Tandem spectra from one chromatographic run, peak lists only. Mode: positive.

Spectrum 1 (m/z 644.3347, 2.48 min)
M/Z	Relative (%)
642.227	35
641.526	81
547.673	35
545.164	37
508.583	40
444.111	43
349.978	37
278.152	48
267.969	35
213.124	100

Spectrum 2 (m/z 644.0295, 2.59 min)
M/Z	Relative (%)
641.000	100
617.279	45
602.030	44
585.934	44
576.058	55
570.229	83
526.478	53
519.164	43
234.044	44
213.057	47

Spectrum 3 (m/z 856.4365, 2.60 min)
M/Z	Relative (%)
707.971	11
664.370	23
553.236	10
548.695	11
456.968	11
372.194	19
371.194	100
365.216	18
274.140	12
199.110	23

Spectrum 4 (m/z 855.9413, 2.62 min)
M/Z	Relative (%)
708.165	14
683.308	22
656.319	14
433.792	15
372.199	18
371.190	100
365.214	23
296.161	16
294.186	22
199.106	14

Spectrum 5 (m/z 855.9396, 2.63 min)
M/Z	Relative (%)
855.930	12
664.367	11
372.198	20
371.192	100
365.226	14
337.230	12
274.145	11
266.146	14
217.118	11
204.095	9

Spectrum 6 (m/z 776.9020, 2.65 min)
M/Z	Relative (%)
703.523	10
683.320	14
567.151	10
553.701	10
476.243	10
365.213	19
266.154	20
213.124	100
157.047	14
144.062	11

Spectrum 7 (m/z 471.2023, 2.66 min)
M/Z	Relative (%)
471.202	100
469.256	14
468.237	13
427.214	19
425.188	23
407.193	13
383.216	17
199.108	15
175.081	17
161.061	20

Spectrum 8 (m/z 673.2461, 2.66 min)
M/Z	Relative (%)
673.249	100
511.192	13
492.024	11
449.453	11
403.660	11
367.109	11
324.190	12
203.051	34
200.144	15
175.038	13

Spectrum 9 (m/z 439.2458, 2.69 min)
M/Z	Relative (%)
439.240	37
292.203	100
275.176	31
274.193	9
221.129	11
205.106	13
204.103	45
203.120	9
147.044	80
119.049	17

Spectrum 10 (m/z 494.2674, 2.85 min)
M/Z	Relative (%)
494.260	100
369.000	14
348.224	35
275.176	14
256.074	15
252.894	12
204.102	31
194.120	12
147.044	40
128.109	38

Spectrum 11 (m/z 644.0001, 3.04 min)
M/Z	Relative (%)
602.035	73
533.955	86
519.731	91
517.946	82
493.089	70
468.778	84
466.063	100
346.969	82
266.142	73
228.997	75

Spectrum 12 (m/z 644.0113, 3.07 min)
M/Z	Relative (%)
644.008	100
641.004	16
602.027	13
577.119	8
547.739	8
524.030	7
467.200	10
212.082	7
172.117	6
129.104	7

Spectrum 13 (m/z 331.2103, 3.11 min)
M/Z	Relative (%)
331.207	100
329.193	14
309.002	6
155.983	7
154.967	7
152.044	6
149.059	32
139.145	5
131.053	5
109.065	5

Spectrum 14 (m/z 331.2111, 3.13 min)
M/Z	Relative (%)
331.209	100
329.191	12
307.107	3
305.186	3
300.082	3
279.008	3
228.043	3
181.070	3
149.061	26
95.080	4

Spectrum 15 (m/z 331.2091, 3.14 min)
M/Z	Relative (%)
331.208	100
329.193	14
305.018	3
298.045	3
296.140	4
283.981	3
244.142	3
234.078	3
149.059	20
107.083	3

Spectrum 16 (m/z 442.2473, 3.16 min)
M/Z	Relative (%)
442.242	100
329.698	9
319.168	20
318.172	66
317.158	10
295.848	8
174.895	9
168.116	10
146.063	10
140.065	9

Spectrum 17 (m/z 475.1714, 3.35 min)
M/Z	Relative (%)
475.175	41
429.108	11
378.659	10
351.732	10
318.251	11
300.143	30
299.141	100
272.144	12
271.149	20
231.112	11

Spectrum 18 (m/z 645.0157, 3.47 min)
M/Z	Relative (%)
645.015	100
602.000	63
600.853	31
387.934	34
356.042	30
299.145	45
262.100	33
260.910	46
189.057	37
126.055	33

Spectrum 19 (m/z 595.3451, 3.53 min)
M/Z	Relative (%)
595.350	100
470.268	27
438.708	15
425.683	10
408.961	13
361.942	10
345.185	39
344.172	22
337.099	12
271.126	11

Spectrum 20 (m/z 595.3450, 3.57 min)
M/Z	Relative (%)
595.353	100
593.329	21
470.260	43
346.183	31
345.181	23
344.168	13
343.161	19
213.122	10
180.100	12
166.090	17

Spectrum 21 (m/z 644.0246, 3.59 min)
M/Z	Relative (%)
641.004	100
581.142	73
502.033	59
500.001	59
464.934	82
447.060	71
363.059	69
162.063	63
129.105	71
98.105	59

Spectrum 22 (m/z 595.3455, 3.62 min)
M/Z	Relative (%)
595.353	100
593.318	12
592.327	11
472.274	8
471.258	8
470.268	56
346.185	9
345.180	22
344.172	15
180.102	10

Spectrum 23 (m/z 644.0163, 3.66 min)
M/Z	Relative (%)
644.015	100
602.020	10
587.561	10
464.049	10
439.278	9
433.343	8
415.345	9
358.898	14
318.819	8
254.152	10

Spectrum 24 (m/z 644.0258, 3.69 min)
M/Z	Relative (%)
642.209	47
641.006	100
638.938	39
622.167	43
577.720	42
559.940	49
498.421	36
439.137	41
285.095	34
151.078	46

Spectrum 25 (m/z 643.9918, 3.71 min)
M/Z	Relative (%)
642.384	54
641.003	100
528.251	58
475.509	41
472.254	46
462.100	48
441.211	42
340.359	37
237.051	46
211.993	37

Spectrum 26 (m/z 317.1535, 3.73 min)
M/Z	Relative (%)
300.145	18
299.137	55
270.098	12
245.119	11
226.100	13
220.117	12
197.074	12
164.064	11
150.064	14
149.060	100

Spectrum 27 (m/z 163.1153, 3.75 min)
M/Z	Relative (%)
151.066	61
149.063	75
149.034	34
139.982	51
137.057	100
135.051	39
127.096	42
95.009	78
89.020	41
84.963	32

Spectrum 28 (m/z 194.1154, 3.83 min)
M/Z	Relative (%)
194.118	100
178.998	5
170.968	5
135.044	26
89.062	13

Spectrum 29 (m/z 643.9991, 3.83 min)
M/Z	Relative (%)
567.609	70
556.635	70
549.866	68
497.287	68
453.023	68
422.498	81
352.061	72
330.104	81
220.156	100
187.119	83

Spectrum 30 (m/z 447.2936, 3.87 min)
M/Z	Relative (%)
447.287	100
443.896	13
434.006	12
397.021	10
353.244	12
302.115	13
257.023	10
206.931	11
183.101	12
145.108	10

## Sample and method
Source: Homo sapiens
Instrument: impact
Sample: method: C18 reverse phase, ESI positive, Maxis Impact HD; clinical group: healthy; time: day 0; material: feces; extract: ethanol-water (9:1)
Data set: Malawi Legume Study
Repository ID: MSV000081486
